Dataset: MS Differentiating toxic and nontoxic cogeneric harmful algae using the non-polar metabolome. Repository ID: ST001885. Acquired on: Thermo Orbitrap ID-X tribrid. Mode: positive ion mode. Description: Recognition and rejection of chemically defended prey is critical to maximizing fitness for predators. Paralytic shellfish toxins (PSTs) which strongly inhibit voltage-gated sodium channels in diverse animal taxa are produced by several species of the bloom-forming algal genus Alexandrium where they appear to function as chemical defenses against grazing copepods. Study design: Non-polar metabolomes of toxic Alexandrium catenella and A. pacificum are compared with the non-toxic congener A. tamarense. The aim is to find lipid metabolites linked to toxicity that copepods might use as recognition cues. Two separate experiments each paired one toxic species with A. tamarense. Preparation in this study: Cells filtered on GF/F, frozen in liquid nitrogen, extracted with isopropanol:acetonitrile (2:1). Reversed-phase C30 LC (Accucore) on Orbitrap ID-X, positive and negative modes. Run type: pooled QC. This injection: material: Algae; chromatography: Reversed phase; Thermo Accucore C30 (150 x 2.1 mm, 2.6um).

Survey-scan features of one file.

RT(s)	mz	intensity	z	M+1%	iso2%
431	1024.854	7.1e5	1	68	-
432	838.750	1.6e6	1	73	-
432	865.689	1.2e6	-	-	-
432	959.731	1.2e6	1	66	37
432	1834.399	8.5e5	1	63	-
432	861.589	8.1e5	1	61	-
432	746.609	5.9e5	-	-	-
433	1229.346	4.6e6	1	88	77
433	1034.817	3.7e6	1	84	32
433	916.730	3.7e6	-	-	-
433	969.694	2.6e6	1	77	30
433	861.738	1.8e6	-	-	-
433	864.765	1.3e6	1	58	-
433	992.770	1.2e6	-	-	-
433	1419.138	1.2e6	1	75	46
433	998.817	1.0e6	-	-	-
433	1232.366	8.6e5	1	62	-
433	1230.366	7.2e5	1	78	-
433	1257.361	5.6e5	-	-	-
433	1019.710	4.1e6	1	71	30
433	1960.533	3.1e6	-	-	-
433	1048.833	2.7e6	1	80	33
433	1042.786	2.0e6	1	70	-
433	1445.153	7.7e5	1	81	78
433	1243.361	7.5e5	1	118	88
433	1885.424	6.1e5	-	-	-
433	1272.413	5.5e5	1	114	-
434	922.771	1.7e6	1	78	21
434	926.723	1.6e6	1	75	-
434	1070.818	7.6e5	-	-	-
434	825.680	7.5e5	1	43	-
434	1002.755	6.1e5	1	54	-
434	1515.443	5.5e5	1	77	83
434	843.648	2.9e6	1	48	14
434	866.723	1.5e6	1	56	-
434	1006.865	1.0e6	1	77	-
434	1836.416	6.8e5	-	-	-
434	1501.968	5.9e5	-	-	-
435	800.716	3.6e6	1	46	21
435	992.849	1.4e6	1	77	25
435	1886.431	1.0e6	1	60	-
435	906.776	8.2e5	1	65	-
435	744.653	6.5e5	-	-	-
435	894.754	6.4e5	1	52	-
435	917.721	6.4e5	-	-	-
435	912.765	2.5e6	1	56	-
435	956.783	9.4e5	-	-	-
435	1715.324	5.6e5	-	-	-
436	867.647	3.9e6	1	55	-
436	860.734	3.4e6	-	-	-
436	850.692	3.3e6	1	55	18
436	1733.365	2.1e6	1	110	78
436	1759.381	1.5e6	1	146	-
436	1709.362	1.4e6	1	80	38
436	908.734	1.1e6	1	49	-
436	943.736	1.0e6	1	65	-
436	964.796	9.2e5	1	62	-
436	1738.321	8.3e5	1	148	83
436	1708.353	8.0e5	-	-	-
436	909.637	7.3e5	-	-	-
436	970.843	6.6e5	-	-	-
436	913.620	6.2e5	1	67	-
436	1764.337	6.1e5	1	140	98
436	760.622	5.7e5	-	-	-
436	916.739	3.9e6	1	68	19
436	886.750	3.8e6	1	68	-
436	932.828	2.5e6	1	37	17
436	774.661	1.2e6	1	46	-
436	931.816	1.0e6	-	-	-
436	956.828	1.0e6	1	59	28
436	930.812	9.9e5	-	-	-
436	1377.955	8.7e5	1	41	-
436	1786.400	7.6e5	-	-	-
436	841.690	6.1e5	-	-	-
437	1010.817	4.5e6	1	71	23
437	856.739	2.6e6	1	73	19
437	876.708	2.2e6	-	-	-
437	870.755	2.1e6	1	70	-
437	906.812	2.1e6	1	75	23
437	900.707	2.0e6	1	55	-
437	1648.427	1.7e6	1	126	-
437	1096.852	1.5e6	1	63	29
437	920.828	1.1e6	1	51	-
437	882.755	1.1e6	1	58	-
437	968.770	1.0e6	1	86	-
437	791.616	9.8e5	1	58	-
437	890.780	6.9e5	1	64	-
437	921.529	6.3e5	-	-	-
437	944.827	6.2e5	1	60	-
437	1376.952	6.0e5	-	-	-
437	966.812	5.7e5	-	-	-
438	762.661	3.7e6	1	59	11
438	1024.833	3.0e6	1	85	27
438	945.694	2.2e6	1	73	38
438	913.711	1.9e6	-	-	-
438	832.739	7.8e5	1	48	-
438	730.614	5.9e5	-	-	-
438	1084.852	5.4e5	-	-	-
438	897.773	5.3e5	-	-	-
438	1074.848	3.6e6	1	91	32
438	1862.430	6.4e5	-	-	-
439	995.710	4.4e6	1	66	21
439	1045.726	1.9e6	1	68	26
439	754.635	1.7e6	1	50	-
439	1964.478	7.2e5	-	-	-
439	895.678	6.7e5	-	-	-
439	824.713	4.0e6	1	65	18
439	838.728	2.8e6	1	56	13
439	1402.967	1.9e6	1	107	51
439	1110.848	1.9e6	1	75	30
439	1124.864	1.3e6	1	91	28
439	737.608	9.1e5	1	46	-
439	962.781	9.1e5	-	-	-
439	952.739	8.5e5	-	-	-
439	1006.843	7.8e5	1	74	-
439	1020.859	5.5e5	1	71	-
440	1303.364	2.9e6	1	98	96
440	1347.432	9.3e5	1	65	63
440	891.705	6.0e5	-	-	-
440	1087.852	5.4e5	-	-	-
440	1346.431	6.0e5	-	-	-
440	843.705	6.0e5	1	57	-
441	943.758	2.9e6	-	-	-
441	838.750	1.4e6	1	75	-
441	970.786	1.1e6	1	82	-
441	1327.063	9.1e5	1	98	36
441	893.743	8.5e5	-	-	-
441	1317.380	7.7e5	1	101	-
441	872.826	6.0e5	-	-	-
441	1736.385	5.6e5	-	-	-
441	871.823	5.3e5	-	-	-
441	948.802	3.7e6	1	67	21
441	942.755	2.7e6	-	-	-
441	869.663	2.7e6	1	56	19
441	1811.413	1.4e6	1	119	62
441	1761.396	8.0e5	1	131	-
441	1791.356	7.1e5	-	-	-
441	784.718	6.3e5	1	73	-
441	1308.361	6.0e5	-	-	-
441	935.653	6.0e5	1	76	-
441	1785.397	5.6e5	1	149	-
441	1816.368	5.3e5	-	-	-
442	750.661	5.4e5	1	48	-
442	458.420	5.2e5	-	-	-
442	877.711	1.2e6	-	-	-
443	908.792	4.5e6	1	61	16
443	1473.184	1.5e6	1	104	50
443	816.707	1.3e6	1	59	-
443	800.677	1.1e6	1	52	-
443	906.776	8.5e5	1	55	-
443	1421.153	7.9e5	1	93	82
444	872.771	3.0e6	1	56	20
444	793.632	2.6e6	1	53	14
444	1447.169	2.4e6	1	113	75
444	882.776	2.4e6	1	60	20
444	913.747	1.1e6	-	-	-
444	1722.446	8.4e5	1	125	-
444	887.732	5.3e5	-	-	-
444	845.663	3.2e6	1	54	15
444	978.755	1.9e6	1	78	34
444	971.710	1.0e6	1	80	-
445	924.802	4.3e6	1	76	23
445	868.739	1.7e6	-	-	-
445	994.777	1.4e6	1	19	-
445	1037.836	1.0e6	-	-	-
445	888.765	8.6e5	1	69	-
445	1405.122	8.4e5	1	96	56
445	1644.125	7.1e5	1	72	-
445	918.755	3.0e6	1	88	-
445	946.786	1.4e6	1	74	-
445	1713.396	1.3e6	1	118	77
445	1431.138	9.7e5	1	83	37
445	1719.356	8.9e5	1	42	-
445	1768.367	8.3e5	1	114	78
446	776.677	1.4e6	1	45	-
446	947.701	1.4e6	-	-	-
446	1737.397	1.1e6	1	96	78
446	1505.015	1.1e6	1	102	64
446	1792.368	5.4e5	1	113	99
446	1763.412	3.2e6	1	109	79
446	712.645	2.2e6	1	64	-
446	956.791	1.0e6	-	-	-
446	1818.382	9.2e5	1	103	72
446	948.765	6.2e5	-	-	-
446	1216.386	6.0e5	-	-	-
446	1218.387	5.6e5	-	-	-
446	1843.386	5.3e5	-	-	-
447	1813.427	4.3e6	1	120	85
447	999.821	3.9e6	1	35	-
447	969.774	3.4e6	1	28	-
447	1863.444	1.8e6	1	141	107
447	1837.429	1.7e6	1	124	-
447	1787.413	1.7e6	1	145	-
447	996.801	1.7e6	1	55	-
447	896.770	1.0e6	1	57	-
447	1811.413	9.7e5	1	140	-
447	782.723	7.8e5	1	42	-
447	1761.397	7.1e5	1	146	-
447	1869.402	6.7e5	-	-	-
447	826.692	3.3e6	1	60	-
447	1377.383	2.4e6	1	115	19
447	852.708	2.3e6	1	68	-
447	1798.464	1.7e6	1	86	60
447	1036.833	1.4e6	-	-	-
447	988.824	1.2e6	-	-	-
447	1487.200	6.5e5	1	54	-
447	961.668	5.6e5	-	-	-
447	1391.398	5.3e5	1	86	-
448	946.697	4.3e6	-	-	-
448	972.801	3.2e6	1	76	-
448	968.771	2.9e6	-	-	-
448	892.796	1.8e6	1	82	-
448	173.448	1.4e6	-	-	-
448	867.785	1.4e6	-	-	-
448	893.663	1.1e6	1	85	-
448	1050.849	1.0e6	1	78	-
448	932.771	7.3e5	1	62	-
448	930.747	6.3e5	-	-	-
449	928.739	3.5e6	-	-	-
449	1018.786	3.2e6	1	72	21
449	866.781	1.3e6	-	-	-
449	982.786	8.0e5	1	55	-
449	957.795	5.8e5	-	-	-
449	1450.176	5.8e5	-	-	-
449	788.656	5.3e5	-	-	-
449	884.771	4.1e6	1	63	22
449	1797.465	1.3e6	-	-	-
449	808.739	8.6e5	1	51	-
449	810.697	6.8e5	-	-	-
449	1802.461	6.3e5	-	-	-
450	738.661	4.3e6	1	43	-
450	1068.802	3.8e6	1	86	31
450	1544.093	2.4e6	1	97	62
450	786.734	2.1e6	1	46	-
450	1431.000	1.0e6	1	105	48
450	815.548	9.2e5	1	64	-
450	1106.838	6.9e5	1	65	-
450	822.755	6.4e5	1	62	-
450	1571.993	6.2e5	-	-	-
450	898.786	2.7e6	1	63	35
450	1062.849	2.5e6	1	64	27
450	764.677	2.5e6	1	50	-
450	819.648	2.1e6	1	54	-
450	997.726	1.7e6	1	76	-
450	1076.864	1.4e6	1	86	-
450	873.839	1.3e6	1	67	23
450	887.854	9.4e5	1	67	-
450	950.802	9.0e5	1	53	-
450	842.724	8.1e5	-	-	-
450	1020.880	6.8e5	1	89	-
451	734.588	5.7e5	-	-	-
451	1591.175	6.5e5	1	122	66
452	962.817	4.7e6	1	63	-
452	923.854	3.7e6	1	74	28
452	976.833	3.3e6	1	63	26
452	937.870	2.5e6	1	80	23
452	897.695	2.1e6	1	71	24
452	895.749	1.5e6	-	-	-
452	922.786	9.1e5	1	71	-
452	948.859	6.9e5	1	64	-
452	935.847	6.6e5	-	-	-
452	878.723	3.5e6	1	66	-
452	1444.062	2.1e6	1	71	37
452	960.859	1.4e6	1	65	-
452	970.786	1.4e6	-	-	-
452	920.770	1.1e6	1	79	-
452	1770.383	6.6e5	1	143	-
452	1796.398	5.6e5	1	105	-
453	890.781	3.8e6	1	60	-
453	947.710	3.1e6	1	78	26
453	1791.443	1.3e6	1	129	78
453	1815.445	1.0e6	1	115	104
453	1841.459	8.8e5	1	146	-
453	931.758	6.7e5	-	-	-
453	1026.848	3.6e6	1	70	26
453	864.766	2.8e6	1	62	-
453	929.742	2.2e6	-	-	-
453	934.844	1.2e6	-	-	-
453	974.875	7.3e5	1	72	-
453	989.682	5.3e5	-	-	-
454	818.724	2.3e6	1	77	-
454	1765.428	1.5e6	1	123	-
454	980.770	1.4e6	1	70	-
454	1470.077	1.4e6	1	110	46
454	1044.802	9.5e5	1	79	26
454	1290.406	6.0e5	1	93	88
455	1451.402	2.2e6	1	125	-
455	1689.397	1.8e6	1	123	94
455	1739.412	1.7e6	1	152	96
455	1564.353	1.6e6	1	45	-
455	173.449	1.4e6	-	-	-
455	861.637	7.8e5	-	-	-
455	1501.216	6.7e5	1	77	-
455	1539.187	6.1e5	-	-	-
455	1475.200	5.6e5	1	70	-
455	1613.366	3.5e6	1	111	66
455	898.786	3.0e6	1	87	19
455	904.739	2.6e6	1	57	22
455	954.754	2.0e6	-	-	-
455	1618.321	1.2e6	1	133	73
455	898.750	1.1e6	1	82	-
455	1587.350	9.7e5	1	105	96
455	848.734	9.4e5	1	84	-
455	1563.350	8.8e5	-	-	-
455	846.755	8.5e5	1	54	-
455	1871.484	8.2e5	1	125	-
455	1694.352	8.1e5	1	125	-
455	495.441	6.7e5	-	-	-
455	1713.397	5.8e5	1	115	-
455	1569.309	5.5e5	-	-	-
455	1744.368	5.5e5	1	156	-
456	1663.381	3.7e6	1	115	79
456	868.739	3.0e6	1	87	34
456	1637.366	1.6e6	1	104	91
456	896.770	1.5e6	1	70	-
456	1668.337	1.4e6	1	106	68
456	752.677	1.2e6	-	-	-
456	913.650	5.5e5	1	53	-
456	1642.321	5.3e5	1	162	-
456	819.648	1.8e6	1	66	-
456	882.755	6.2e5	1	57	-
457	828.708	1.7e6	1	77	-
457	955.758	1.4e6	-	-	-
457	802.692	1.3e6	1	58	-
457	726.661	1.3e6	1	56	-
457	995.788	1.2e6	-	-	-
457	1407.137	1.0e6	1	92	-
457	1671.352	7.6e5	-	-	-
457	832.697	6.9e5	-	-	-
457	1108.854	5.4e5	-	-	-
457	1433.153	3.1e6	1	91	44
457	900.744	1.6e6	1	57	-
457	1715.412	1.6e6	1	99	-
457	1459.169	1.4e6	1	92	49
457	1720.367	7.3e5	1	77	-
457	1520.092	6.3e5	1	120	-
457	833.701	5.9e5	-	-	-
458	1792.448	1.4e6	-	-	-
458	866.780	9.7e5	1	88	-
458	1742.430	8.9e5	-	-	-
458	736.718	2.1e6	1	44	-
458	921.774	1.7e6	-	-	-
458	1767.442	1.7e6	1	137	-
458	837.839	1.1e6	1	56	-
458	1456.036	1.1e6	1	47	-
458	1947.501	6.7e5	-	-	-
459	1052.864	4.3e6	1	89	-
459	973.725	3.9e6	1	74	-
459	1817.460	2.3e6	1	121	79
459	1490.219	1.8e6	1	40	-
459	996.801	1.8e6	-	-	-
459	920.771	1.8e6	-	-	-
459	1893.491	1.5e6	1	127	-
459	823.823	1.5e6	1	61	-
459	1515.231	1.4e6	1	112	34
459	1843.475	1.4e6	1	154	-
459	1489.216	1.1e6	-	-	-
459	1867.476	1.1e6	1	172	-
459	948.802	1.0e6	1	73	-
459	1020.802	9.5e5	-	-	-
459	1898.446	6.2e5	1	130	-
459	1849.434	6.1e5	-	-	-
459	1824.422	6.0e5	-	-	-
460	998.817	8.1e5	1	68	-
460	1773.402	6.7e5	1	89	-
460	338.342	6.2e5	-	-	-
460	934.787	6.1e5	-	-	-
460	984.802	5.4e5	-	-	-
460	1070.817	4.6e6	1	83	37
460	478.389	3.8e6	1	40	-
460	492.405	1.7e6	1	45	-
460	878.724	1.6e6	-	-	-
460	1132.854	1.4e6	-	-	-
460	1496.093	1.3e6	1	94	50
460	778.692	1.2e6	1	66	-
460	1455.032	1.0e6	-	-	-
460	772.649	7.9e5	-	-	-
460	910.807	7.4e5	-	-	-
460	458.420	5.6e5	-	-	-
461	1120.833	3.1e6	1	92	34
461	1525.421	1.4e6	-	-	-
461	1458.077	1.2e6	1	114	-
461	1484.093	7.9e5	1	84	-
461	930.755	7.9e5	-	-	-
461	931.758	7.8e5	-	-	-
461	847.679	4.1e6	1	48	14
461	854.723	2.2e6	1	66	20
461	1526.422	2.2e6	1	112	68
461	1569.490	9.6e5	1	101	84
461	1948.500	6.2e5	-	-	-
461	1473.185	5.6e5	-	-	-
462	821.663	4.0e6	1	62	20
462	845.733	2.5e6	1	20	-
462	1647.357	7.5e5	-	-	-
462	1722.379	5.8e5	1	147	-
462	1572.124	2.5e6	1	140	76
462	1743.444	1.7e6	1	115	68
462	1693.426	1.1e6	-	-	-
462	1133.857	1.0e6	-	-	-
462	1546.108	9.3e5	1	72	-
